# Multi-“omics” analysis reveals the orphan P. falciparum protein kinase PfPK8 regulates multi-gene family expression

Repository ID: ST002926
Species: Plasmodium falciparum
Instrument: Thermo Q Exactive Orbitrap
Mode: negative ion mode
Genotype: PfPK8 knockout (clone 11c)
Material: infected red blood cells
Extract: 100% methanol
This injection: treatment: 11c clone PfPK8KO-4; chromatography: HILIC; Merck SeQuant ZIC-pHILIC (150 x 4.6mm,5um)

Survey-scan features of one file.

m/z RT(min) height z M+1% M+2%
954.389 9.54 9.7e4 - - -
237.138 9.55 3.5e5 - - -
236.995 9.55 7.0e4 - - -
103.999 9.57 8.2e4 - - -
637.349 9.57 7.1e4 - - -
455.182 9.60 2.0e5 - - -
134.047 9.60 1.1e5 - - -
475.263 9.61 1.3e5 - - -
112.994 9.61 1.1e5 - - -
237.045 9.63 3.5e5 - - -
244.130 9.65 1.1e5 - - -
255.219 9.65 5.0e4 - - -
259.129 9.66 1.3e5 - - -
475.118 9.68 1.7e5 - - -
579.282 9.69 1.5e5 - - -
185.105 9.72 2.1e5 - - -
342.186 9.72 1.0e5 - - -
201.114 9.72 8.7e4 - - -
236.995 9.72 8.6e4 - - -
489.303 9.72 4.9e4 - - -
372.222 9.76 1.3e5 - - -
237.187 9.76 1.1e5 - - -
1190.989 9.76 9.3e4 - - -
215.093 9.76 6.4e4 - - -
495.250 9.77 9.1e4 - - -
106.981 9.77 5.0e4 - - -
609.318 9.79 1.7e5 - - -
93.973 9.79 1.3e5 - - -
269.249 9.79 8.6e4 - - -
121.041 9.80 9.0e4 - - -
298.189 9.80 8.5e4 - - -
111.020 9.82 4.6e5 - - -
119.050 9.82 8.8e4 - - -
128.032 9.83 1.0e5 - - -
301.087 9.85 1.5e5 - - -
128.044 9.85 1.3e5 - - -
789.550 9.85 7.7e4 - - -
128.024 9.85 7.0e4 - - -
737.268 9.86 7.9e4 - - -
317.126 9.88 2.5e5 - - -
